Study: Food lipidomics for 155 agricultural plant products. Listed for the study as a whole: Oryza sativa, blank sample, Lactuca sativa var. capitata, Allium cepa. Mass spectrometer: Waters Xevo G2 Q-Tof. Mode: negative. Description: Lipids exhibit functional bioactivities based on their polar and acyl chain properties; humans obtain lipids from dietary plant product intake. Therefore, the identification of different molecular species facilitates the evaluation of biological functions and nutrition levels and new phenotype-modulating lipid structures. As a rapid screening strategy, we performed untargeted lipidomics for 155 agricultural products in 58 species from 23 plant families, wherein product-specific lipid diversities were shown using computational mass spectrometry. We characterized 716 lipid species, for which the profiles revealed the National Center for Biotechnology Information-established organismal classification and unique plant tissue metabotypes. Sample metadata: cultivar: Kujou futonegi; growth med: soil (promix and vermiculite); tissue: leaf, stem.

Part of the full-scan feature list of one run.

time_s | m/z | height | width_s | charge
645 | 694.4536 | 4.1e2 | 3 | -
645 | 696.4724 | 3.4e2 | 6 | -
645 | 134.0349 | 2.4e2 | 3 | -
645 | 157.9320 | 2.3e2 | 1 | -
645 | 195.8108 | 3.9e2 | 4 | -
646 | 219.8477 | 3.2e2 | 3 | -
646 | 142.8804 | 3.1e2 | 4 | -
646 | 221.8470 | 2.8e2 | 3 | -
646 | 101.9310 | 2.6e2 | 3 | -
646 | 150.0681 | 2.5e2 | 2 | -
646 | 938.5325 | 2.4e2 | 2 | -
646 | 197.8131 | 3.1e2 | 3 | -
646 | 697.4752 | 2.8e2 | 2 | -
647 | 693.4536 | 6.4e2 | 5 | -
647 | 670.4650 | 2.8e2 | 4 | -
647 | 672.4723 | 4.1e2 | 7 | -
647 | 937.5499 | 3.6e2 | 4 | -
648 | 691.4392 | 3.2e2 | 2 | -
648 | 255.8198 | 2.0e2 | 4 | -
648 | 183.8748 | 2.3e2 | 1 | -
648 | 110.0396 | 2.0e2 | 3 | -
649 | 219.8444 | 5.1e2 | 2 | -
649 | 937.5301 | 3.8e2 | 3 | -
649 | 142.8853 | 4.1e2 | 3 | -
649 | 699.4923 | 2.3e2 | 3 | -
649 | 938.5458 | 2.5e2 | 1 | -
650 | 199.8061 | 2.5e2 | 3 | -
650 | 492.1063 | 2.3e2 | 1 | -
650 | 324.7113 | 3.0e2 | 3 | -
650 | 221.8455 | 3.2e2 | 2 | -
651 | 697.4868 | 3.1e2 | 2 | -
651 | 694.4430 | 2.2e2 | 2 | -
651 | 669.4526 | 7.1e2 | 8 | -
652 | 693.4433 | 4.8e2 | 3 | -
652 | 937.5381 | 4.6e2 | 2 | -
652 | 696.4761 | 3.4e2 | 4 | -
652 | 182.8402 | 2.5e2 | 2 | -
652 | 952.5076 | 2.2e2 | 3 | -
652 | 197.8084 | 2.8e2 | 2 | -
652 | 139.0072 | 2.3e2 | 2 | -
653 | 670.4673 | 3.8e2 | 3 | -
653 | 123.0550 | 3.1e2 | 5 | -
653 | 106.0407 | 3.1e2 | 3 | -
653 | 142.8824 | 2.2e2 | 2 | -
653 | 219.8432 | 2.9e2 | 2 | -
653 | 693.4537 | 5.3e2 | 2 | -
653 | 134.0376 | 3.2e2 | 2 | -
654 | 672.4734 | 5.7e2 | 3 | 1
654 | 324.7149 | 2.6e2 | 1 | -
654 | 121.0377 | 2.1e2 | 2 | -
654 | 144.8798 | 5.0e2 | 4 | -
654 | 199.8060 | 3.4e2 | 2 | -
654 | 243.9552 | 2.0e2 | 3 | -
654 | 430.6323 | 2.0e2 | 3 | -
654 | 101.9311 | 4.6e2 | 2 | -
654 | 127.0517 | 2.0e2 | 2 | -
655 | 197.8057 | 4.7e2 | 2 | -
655 | 187.9450 | 4.1e2 | 1 | -
655 | 219.8476 | 3.6e2 | 3 | -
655 | 226.8974 | 3.2e2 | 2 | -
655 | 134.0372 | 2.9e2 | 2 | -
655 | 261.8910 | 2.4e2 | 3 | -
655 | 142.8797 | 3.2e2 | 4 | -
656 | 697.4812 | 5.8e2 | 3 | -
656 | 240.8700 | 2.4e2 | 1 | -
656 | 693.4523 | 4.9e2 | 4 | -
656 | 695.4696 | 7.9e2 | 10 | -
656 | 182.8356 | 2.6e2 | 3 | -
657 | 672.4788 | 4.8e2 | 4 | -
657 | 696.4704 | 4.3e2 | 3 | -
657 | 937.5352 | 3.6e2 | 3 | -
657 | 951.5175 | 3.6e2 | 2 | -
657 | 187.9375 | 2.4e2 | 1 | -
657 | 696.4823 | 3.7e2 | 3 | -
657 | 142.8834 | 3.1e2 | 4 | -
657 | 691.4308 | 2.6e2 | 2 | -
657 | 673.4713 | 4.2e2 | 3 | -
657 | 219.8463 | 3.4e2 | 3 | -
658 | 221.8443 | 3.1e2 | 3 | -
658 | 146.9660 | 5.3e2 | 2 | -
658 | 485.2925 | 4.2e2 | 2 | -
658 | 123.0540 | 3.0e2 | 2 | -
658 | 670.4488 | 7.8e2 | 1 | -
658 | 357.8752 | 3.4e2 | 2 | -
658 | 320.7141 | 2.8e2 | 2 | -
659 | 144.8798 | 4.0e2 | 2 | -
659 | 951.5299 | 4.0e2 | 2 | -
659 | 938.5340 | 4.0e2 | 3 | -
659 | 130.0389 | 2.1e2 | 1 | -
660 | 146.9679 | 4.8e2 | 2 | -
660 | 106.0414 | 2.3e2 | 3 | -
660 | 197.8106 | 5.7e2 | 5 | -
660 | 182.8404 | 3.6e2 | 2 | -
661 | 182.8351 | 3.6e2 | 3 | -
661 | 694.4657 | 2.4e2 | 3 | -
661 | 322.7143 | 5.9e2 | 3 | -
662 | 320.7182 | 7.4e2 | 2 | -
662 | 115.9188 | 3.9e2 | 2 | -
662 | 231.9320 | 2.8e2 | 2 | -
662 | 697.4833 | 6.3e2 | 2 | -
663 | 952.5266 | 2.4e2 | 3 | -
663 | 123.0557 | 3.8e2 | 5 | -
663 | 691.4410 | 3.1e2 | 3 | 1
663 | 255.8219 | 2.4e2 | 1 | -
663 | 106.0431 | 3.2e2 | 2 | -
663 | 139.0111 | 2.3e2 | 3 | -
664 | 693.4586 | 3.5e2 | 5 | -
664 | 167.8800 | 2.7e2 | 3 | -
664 | 672.4752 | 4.4e2 | 4 | -
664 | 219.8484 | 3.7e2 | 6 | -
664 | 146.8773 | 2.6e2 | 3 | -
664 | 187.9452 | 3.2e2 | 2 | -
665 | 221.8414 | 2.3e2 | 2 | -
665 | 142.8821 | 3.3e2 | 5 | -
665 | 697.4776 | 3.1e2 | 3 | -
665 | 320.7147 | 4.1e2 | 2 | -
665 | 696.4696 | 4.0e2 | 2 | -
665 | 324.7135 | 2.0e2 | 1 | -
666 | 144.8806 | 4.8e2 | 4 | -
666 | 106.0390 | 2.3e2 | 2 | -
666 | 937.5290 | 3.3e2 | 2 | -
666 | 673.4950 | 2.7e2 | 4 | -
667 | 695.4642 | 7.8e2 | 7 | -
667 | 938.5332 | 3.2e2 | 2 | -
667 | 195.8085 | 2.7e2 | 4 | -
668 | 691.4385 | 3.9e2 | 1 | -
668 | 670.4579 | 2.9e2 | 3 | -
668 | 124.0505 | 2.4e2 | 5 | -
669 | 221.8435 | 4.8e2 | 2 | -
669 | 197.8049 | 4.9e2 | 2 | -
670 | 134.0364 | 3.0e2 | 4 | -
670 | 673.4816 | 2.0e2 | 3 | -
670 | 195.8120 | 3.2e2 | 2 | -
670 | 694.4525 | 2.2e2 | 2 | -
671 | 157.9302 | 5.8e2 | 2 | -
671 | 672.4630 | 4.5e2 | 2 | -
671 | 142.8821 | 2.8e2 | 1 | -
671 | 106.0391 | 2.2e2 | 3 | -
672 | 937.5298 | 3.7e2 | 3 | -
672 | 695.4678 | 8.3e2 | 2 | -
672 | 219.8472 | 3.6e2 | 3 | -
672 | 320.7157 | 5.3e2 | 4 | -
672 | 123.0529 | 3.2e2 | 2 | -
673 | 322.7186 | 4.3e2 | 2 | -
673 | 951.5249 | 2.0e2 | 2 | -
673 | 697.4814 | 3.1e2 | 3 | -
673 | 673.4665 | 3.0e2 | 2 | -
673 | 937.5486 | 2.4e2 | 2 | -
674 | 195.8074 | 3.1e2 | 2 | -
674 | 261.8920 | 2.4e2 | 1 | -
674 | 142.8823 | 5.0e2 | 2 | -
674 | 123.0563 | 3.5e2 | 2 | -
674 | 693.4487 | 3.3e2 | 7 | -
674 | 197.8083 | 3.7e2 | 6 | -
674 | 127.0521 | 2.5e2 | 2 | -
674 | 187.9383 | 2.0e2 | 2 | -
675 | 137.0346 | 2.5e2 | 2 | -
675 | 101.9321 | 2.1e2 | 4 | -
675 | 144.8803 | 5.7e2 | 2 | -
675 | 261.8952 | 2.1e2 | 2 | -
676 | 670.4491 | 3.7e2 | 2 | -
676 | 139.0060 | 3.1e2 | 2 | -
676 | 695.4720 | 6.2e2 | 5 | -
676 | 672.4731 | 4.5e2 | 7 | -
676 | 136.0502 | 3.5e2 | 1 | -
676 | 221.8436 | 2.9e2 | 5 | -
676 | 199.8052 | 2.7e2 | 2 | -
676 | 938.5258 | 2.0e2 | 2 | -
676 | 324.7185 | 2.2e2 | 2 | -
677 | 698.4777 | 4.2e2 | 1 | -
677 | 157.9302 | 3.5e2 | 2 | -
677 | 144.8837 | 3.1e2 | 3 | -
677 | 182.8367 | 2.8e2 | 7 | -
677 | 286.7576 | 2.5e2 | 2 | -
677 | 142.8847 | 5.4e2 | 1 | -
677 | 696.4644 | 4.4e2 | 3 | -
677 | 187.9409 | 3.6e2 | 3 | -
677 | 174.9519 | 2.1e2 | 2 | -
678 | 322.7155 | 5.6e2 | 3 | -
678 | 199.8024 | 2.6e2 | 2 | -
678 | 146.9655 | 2.0e2 | 3 | -
678 | 134.0344 | 2.0e2 | 3 | -
679 | 158.9731 | 6.2e2 | 2 | -
679 | 182.9822 | 2.1e2 | 2 | -
679 | 144.8787 | 5.5e2 | 3 | -
679 | 691.4221 | 2.2e2 | 2 | -
680 | 670.4623 | 5.8e2 | 2 | -
680 | 952.5167 | 3.0e2 | 2 | -
680 | 226.9045 | 2.4e2 | 1 | -
680 | 428.6367 | 2.4e2 | 2 | -
680 | 127.0546 | 2.3e2 | 2 | -
680 | 146.8801 | 2.2e2 | 2 | -
680 | 937.5267 | 5.4e2 | 1 | -
681 | 142.8816 | 2.6e2 | 3 | -
681 | 324.7103 | 2.4e2 | 2 | -
681 | 197.8118 | 3.3e2 | 2 | -
681 | 732.4522 | 3.2e2 | 1 | -
681 | 144.8850 | 3.1e2 | 3 | -
681 | 148.0525 | 3.5e2 | 1 | -
681 | 101.9367 | 2.4e2 | 2 | -
681 | 187.9402 | 3.3e2 | 4 | -
681 | 694.4429 | 2.4e2 | 2 | -
682 | 221.8415 | 2.0e2 | 2 | -
683 | 691.4397 | 2.3e2 | 2 | -
683 | 142.8841 | 3.7e2 | 3 | -
683 | 697.4811 | 4.7e2 | 1 | 1
683 | 320.7147 | 3.7e2 | 6 | -
683 | 182.8325 | 2.0e2 | 2 | -
684 | 219.8422 | 2.5e2 | 2 | -
684 | 120.0532 | 2.0e2 | 2 | -
684 | 160.8373 | 2.9e2 | 2 | -
684 | 159.9780 | 2.1e2 | 5 | -
684 | 146.9670 | 3.9e2 | 2 | -
684 | 670.4474 | 2.8e2 | 3 | -
684 | 201.9539 | 2.5e2 | 3 | -
685 | 195.8120 | 3.6e2 | 4 | -
685 | 324.7085 | 2.2e2 | 2 | -
685 | 320.7195 | 5.7e2 | 2 | -
685 | 106.0409 | 3.0e2 | 3 | -
686 | 694.4408 | 3.1e2 | 2 | -
686 | 938.5315 | 2.1e2 | 2 | -
686 | 219.8461 | 4.1e2 | 6 | -
686 | 127.0494 | 2.0e2 | 2 | -
686 | 670.4607 | 2.8e2 | 4 | -
687 | 197.8133 | 2.4e2 | 1 | -
687 | 320.7175 | 3.7e2 | 6 | -
687 | 485.2851 | 2.0e2 | 2 | -
687 | 693.4486 | 4.7e2 | 2 | -
687 | 691.4298 | 3.6e2 | 2 | -
687 | 672.4737 | 4.1e2 | 5 | -
687 | 123.0550 | 2.6e2 | 5 | -
687 | 288.7551 | 2.2e2 | 3 | -
688 | 322.7165 | 5.1e2 | 3 | -
689 | 951.5215 | 5.4e2 | 2 | 1
689 | 199.8040 | 2.2e2 | 4 | -
689 | 195.8139 | 4.0e2 | 2 | -
689 | 939.5504 | 3.0e2 | 2 | -
690 | 937.5327 | 3.0e2 | 2 | -
690 | 494.0997 | 2.9e2 | 1 | -
690 | 160.8447 | 2.1e2 | 1 | -
691 | 697.4884 | 4.9e2 | 1 | -
691 | 670.4502 | 3.7e2 | 2 | -
691 | 322.7116 | 2.8e2 | 2 | -
691 | 134.0373 | 2.3e2 | 3 | -
691 | 138.0232 | 2.2e2 | 2 | -
691 | 199.8066 | 2.6e2 | 4 | -
691 | 691.4329 | 2.3e2 | 3 | -
692 | 693.4658 | 2.7e2 | 3 | -
692 | 157.9318 | 2.4e2 | 2 | -
692 | 428.6273 | 2.2e2 | 4 | -
692 | 197.8100 | 6.7e2 | 2 | -
692 | 146.9652 | 3.0e2 | 3 | -
693 | 150.0682 | 2.9e2 | 2 | -
694 | 146.9627 | 4.7e2 | 1 | -
694 | 137.0344 | 2.3e2 | 2 | -
694 | 324.7149 | 2.3e2 | 1 | -
694 | 125.0373 | 2.2e2 | 3 | -
694 | 187.9445 | 2.5e2 | 1 | -
694 | 195.8116 | 3.7e2 | 1 | -
695 | 124.0501 | 2.1e2 | 2 | -
695 | 693.4469 | 3.6e2 | 2 | -
695 | 318.7172 | 2.5e2 | 2 | -
696 | 322.7180 | 4.9e2 | 5 | -
696 | 195.8097 | 4.2e2 | 3 | -
696 | 324.7167 | 1.9e2 | 2 | -
696 | 320.7169 | 4.4e2 | 4 | -
697 | 197.8073 | 4.3e2 | 4 | -
697 | 672.4707 | 2.7e2 | 3 | -
697 | 951.5128 | 1.9e2 | 3 | -
697 | 670.4475 | 2.7e2 | 4 | -
697 | 127.0494 | 3.0e2 | 2 | -
697 | 146.8818 | 2.8e2 | 2 | -
698 | 937.5339 | 3.3e2 | 4 | -
698 | 231.9342 | 3.2e2 | 2 | -
699 | 669.4542 | 5.8e2 | 4 | -
699 | 150.0660 | 2.1e2 | 4 | -
699 | 157.9295 | 2.6e2 | 2 | -
699 | 146.9646 | 2.2e2 | 3 | -
700 | 673.4705 | 2.2e2 | 2 | -
700 | 182.8362 | 2.0e2 | 2 | -
700 | 952.5148 | 3.2e2 | 2 | -
700 | 199.8077 | 2.4e2 | 2 | -
700 | 195.8129 | 3.5e2 | 3 | -
700 | 697.4801 | 2.0e2 | 2 | -
700 | 322.7117 | 7.1e2 | 3 | -
700 | 769.4363 | 2.3e2 | 2 | -
701 | 324.7131 | 3.3e2 | 2 | -
701 | 136.0515 | 2.7e2 | 2 | -
701 | 127.0499 | 3.2e2 | 5 | -
701 | 219.8497 | 2.8e2 | 2 | -
701 | 195.8093 | 3.3e2 | 1 | -
701 | 670.4639 | 3.0e2 | 3 | -
701 | 197.8120 | 2.3e2 | 2 | -
701 | 951.5186 | 2.3e2 | 2 | -
701 | 671.4690 | 7.7e2 | 3 | -
701 | 144.8824 | 4.3e2 | 2 | -
702 | 673.4842 | 3.6e2 | 4 | -
702 | 219.8445 | 2.3e2 | 1 | -
702 | 672.4598 | 4.9e2 | 2 | -
703 | 146.9665 | 3.1e2 | 1 | -
703 | 187.9409 | 2.9e2 | 3 | -
703 | 116.9287 | 2.2e2 | 1 | -
703 | 197.8091 | 5.3e2 | 5 | -
703 | 693.4429 | 4.4e2 | 3 | -
704 | 430.6289 | 2.5e2 | 1 | -
704 | 221.8380 | 2.4e2 | 4 | -
705 | 696.4718 | 3.6e2 | 4 | -
705 | 101.9309 | 4.5e2 | 1 | -
705 | 142.8833 | 4.3e2 | 7 | -
705 | 159.9820 | 2.1e2 | 3 | -
706 | 693.4524 | 3.1e2 | 2 | -
706 | 144.8811 | 4.9e2 | 3 | -
707 | 134.8975 | 4.2e2 | 2 | -
707 | 113.0027 | 2.4e2 | 1 | -
708 | 673.4768 | 4.1e2 | 2 | -
708 | 144.8850 | 4.0e2 | 5 | -
708 | 146.9639 | 2.7e2 | 2 | -
708 | 124.0545 | 2.2e2 | 2 | -
708 | 219.8448 | 3.3e2 | 4 | -
708 | 195.8090 | 6.1e2 | 2 | -
708 | 693.4487 | 4.4e2 | 2 | 1
709 | 148.0515 | 2.1e2 | 2 | -
709 | 322.7125 | 4.7e2 | 3 | -
709 | 937.5312 | 3.0e2 | 2 | -
709 | 257.8221 | 2.2e2 | 2 | -
710 | 696.4632 | 5.1e2 | 5 | -
710 | 142.8820 | 4.0e2 | 2 | -
710 | 101.9343 | 2.0e2 | 3 | -
710 | 669.4489 | 8.0e2 | 4 | -
710 | 672.4627 | 5.0e2 | 4 | -
710 | 951.4975 | 2.4e2 | 3 | -
710 | 485.2902 | 2.3e2 | 2 | -
710 | 691.4410 | 2.0e2 | 1 | -
711 | 697.4763 | 6.0e2 | 8 | -
711 | 124.0452 | 2.5e2 | 2 | -
711 | 139.0074 | 2.3e2 | 3 | -
711 | 110.0413 | 2.0e2 | 2 | -
711 | 187.9391 | 2.0e2 | 2 | -
711 | 199.8002 | 2.7e2 | 2 | -
711 | 699.4899 | 2.1e2 | 1 | -
712 | 134.0353 | 2.1e2 | 2 | -
712 | 727.4132 | 2.1e2 | 2 | -
712 | 320.7183 | 5.0e2 | 3 | -
712 | 698.4794 | 2.8e2 | 3 | -
712 | 939.5443 | 2.0e2 | 2 | -
712 | 951.5085 | 2.1e2 | 2 | -
713 | 670.4528 | 4.0e2 | 2 | -
713 | 146.9656 | 2.0e2 | 2 | -
713 | 691.4318 | 4.2e2 | 1 | 1
713 | 672.4739 | 3.9e2 | 4 | -
713 | 169.8775 | 2.0e2 | 1 | -
713 | 485.2932 | 2.6e2 | 3 | -
714 | 123.0552 | 2.0e2 | 3 | -
714 | 219.8382 | 5.9e2 | 1 | -
714 | 142.8816 | 5.5e2 | 2 | -
714 | 134.0348 | 1.9e2 | 3 | -
714 | 693.4388 | 4.3e2 | 2 | -
714 | 221.8395 | 2.7e2 | 2 | -
714 | 673.4741 | 2.6e2 | 3 | -
714 | 127.0506 | 2.0e2 | 2 | -
715 | 670.4375 | 2.4e2 | 3 | -
715 | 106.0407 | 3.3e2 | 2 | -
715 | 318.7173 | 2.2e2 | 3 | -
715 | 107.0255 | 2.4e2 | 3 | -
716 | 672.4603 | 5.6e2 | 2 | -
716 | 756.4442 | 2.6e2 | 3 | -
716 | 142.8839 | 5.8e2 | 1 | -
717 | 669.4487 | 7.8e2 | 6 | -
717 | 197.8084 | 5.3e2 | 2 | -
717 | 134.8967 | 3.6e2 | 2 | -
717 | 430.6347 | 2.2e2 | 2 | -
717 | 224.9052 | 1.9e2 | 2 | -
717 | 120.0567 | 3.1e2 | 2 | -
717 | 324.7131 | 2.8e2 | 4 | -
717 | 122.0351 | 2.5e2 | 2 | -
718 | 138.0287 | 3.4e2 | 2 | -
718 | 937.5487 | 2.6e2 | 2 | -
718 | 130.0418 | 2.1e2 | 2 | -
718 | 322.7129 | 6.1e2 | 3 | -
718 | 134.0345 | 3.2e2 | 2 | -
718 | 219.8454 | 2.7e2 | 4 | -
718 | 697.4866 | 4.0e2 | 2 | -
718 | 146.9664 | 2.8e2 | 5 | -
718 | 144.8834 | 2.2e2 | 3 | -
718 | 221.8436 | 2.0e2 | 3 | -
719 | 195.8115 | 3.5e2 | 2 | -
719 | 197.8039 | 6.7e2 | 1 | -
719 | 753.4277 | 2.2e2 | 3 | -
719 | 401.9226 | 2.1e2 | 1 | -
720 | 697.4797 | 4.2e2 | 6 | -
720 | 485.2872 | 2.5e2 | 2 | -
720 | 124.0507 | 2.2e2 | 3 | -
720 | 672.4717 | 4.7e2 | 3 | -
720 | 324.7119 | 4.2e2 | 2 | -
720 | 106.0396 | 2.5e2 | 2 | -
721 | 670.4538 | 3.4e2 | 3 | -
721 | 136.0521 | 3.3e2 | 2 | -
721 | 693.4544 | 3.1e2 | 4 | -
721 | 694.4466 | 4.1e2 | 2 | -
721 | 123.0581 | 2.2e2 | 2 | -
